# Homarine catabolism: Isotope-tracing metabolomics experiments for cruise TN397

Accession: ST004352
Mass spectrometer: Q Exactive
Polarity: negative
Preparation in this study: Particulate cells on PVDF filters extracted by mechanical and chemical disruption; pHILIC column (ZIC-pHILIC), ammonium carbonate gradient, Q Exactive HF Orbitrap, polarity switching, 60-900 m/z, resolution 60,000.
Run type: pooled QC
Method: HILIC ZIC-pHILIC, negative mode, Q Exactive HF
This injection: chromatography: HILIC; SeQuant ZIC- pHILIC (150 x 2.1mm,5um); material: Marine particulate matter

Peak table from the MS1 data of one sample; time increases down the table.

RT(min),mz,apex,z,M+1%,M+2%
7.46,122.035,4.6e5,-,-,-
7.46,124.051,4.5e5,-,-,-
7.46,148.051,4.5e5,-,-,-
7.46,118.040,4.1e5,-,-,-
7.46,95.024,3.9e5,-,-,-
7.46,147.067,3.4e5,-,-,-
7.46,108.019,3.0e5,-,-,-
7.46,108.056,3.0e5,-,-,-
7.46,138.066,3.0e5,-,-,-
7.46,65.997,2.8e5,-,-,-
7.46,175.062,2.7e5,-,-,-
7.46,159.067,2.6e5,-,-,-
7.46,135.067,2.5e5,-,-,-
7.46,162.067,2.3e5,-,-,-
7.46,134.071,2.3e5,-,-,-
7.46,177.078,2.2e5,-,-,-
7.46,146.071,2.2e5,-,-,-
7.46,121.040,2.2e5,-,-,-
7.46,84.019,1.9e5,-,-,-
7.46,160.062,1.8e5,-,-,-
7.46,202.073,1.7e5,-,-,-
7.46,189.078,1.7e5,-,-,-
7.46,172.062,1.6e5,-,-,-
7.46,144.056,1.6e5,-,-,-
7.46,137.046,1.6e5,-,-,-
7.46,190.073,1.3e5,-,-,-
7.46,162.078,1.3e5,-,-,-
7.46,72.992,1.1e5,-,-,-
7.46,135.055,1.0e5,-,-,-
7.46,173.046,8.6e4,-,-,-
7.46,133.059,7.8e4,-,-,-
7.46,127.050,6.1e4,-,-,-
7.46,216.089,5.8e4,-,-,-
7.47,152.001,5.5e4,-,-,-
7.49,233.913,3.0e5,-,-,-
7.49,82.960,8.4e4,-,-,-
7.50,123.067,8.4e4,-,-,-
7.50,301.889,8.0e4,-,-,-
7.50,85.040,5.9e4,-,-,-
7.53,203.082,1.1e5,-,-,-
7.53,185.082,5.1e4,-,-,-
7.55,237.909,2.7e5,-,-,-
7.55,78.881,1.2e5,-,-,-
7.56,129.038,1.6e5,-,-,-
7.56,78.930,8.5e4,-,-,-
7.58,303.681,1.3e5,-,-,-
7.58,290.007,1.1e5,-,-,-
7.59,61.036,1.7e5,-,-,-
7.59,61.005,9.2e4,-,-,-
7.59,155.082,7.6e4,-,-,-
7.59,77.968,5.7e4,-,-,-
7.61,180.841,1.5e5,-,-,-
7.64,173.093,8.4e4,-,-,-
7.64,71.013,7.9e4,-,-,-
7.64,124.079,6.5e4,-,-,-
7.65,80.902,1.1e5,-,-,-
7.65,76.003,7.8e4,-,-,-
7.67,305.679,7.4e4,-,-,-
7.68,182.824,2.0e5,-,-,-
7.68,80.929,1.3e5,-,-,-
7.68,101.023,9.0e4,-,-,-
7.68,170.996,6.6e4,-,-,-
7.70,213.073,9.7e4,-,-,-
7.70,78.905,9.5e4,-,-,-
7.70,80.930,8.9e4,-,-,-
7.70,94.029,7.4e4,-,-,-
7.72,61.027,1.4e5,-,-,-
7.72,149.046,1.3e5,-,-,-
7.72,214.080,1.1e5,-,-,-
7.72,301.683,1.0e5,-,-,-
7.72,135.067,8.2e4,-,-,-
7.72,187.062,5.8e4,-,-,-
7.73,61.001,4.1e5,-,-,-
7.73,61.115,3.2e5,-,-,-
7.73,96.984,1.5e5,-,-,-
7.73,158.844,8.7e4,-,-,-
7.75,180.826,1.1e5,-,-,-
7.75,292.005,8.6e4,-,-,-
7.76,90.009,2.4e5,-,-,-
7.76,138.030,8.6e4,-,-,-
7.76,110.043,8.5e4,-,-,-
7.78,160.842,1.5e5,-,-,-
7.78,303.681,1.3e5,-,-,-
7.78,184.822,1.1e5,-,-,-
7.78,80.728,5.8e4,-,-,-
7.79,139.016,2.1e5,-,-,-
7.79,208.110,1.3e5,-,-,-
7.81,178.844,1.7e5,-,-,-
7.81,168.049,1.4e5,-,-,-
7.81,218.896,9.5e4,-,-,-
7.81,87.019,9.3e4,-,-,-
7.81,332.860,7.6e4,-,-,-
7.81,80.955,7.6e4,-,-,-
7.81,77.968,5.7e4,-,-,-
7.82,61.017,4.0e5,-,-,-
7.82,80.877,1.7e5,-,-,-
7.82,100.984,1.2e5,-,-,-
7.82,139.937,1.1e5,-,-,-
7.82,303.887,1.1e5,-,-,-
7.82,96.008,9.1e4,-,-,-
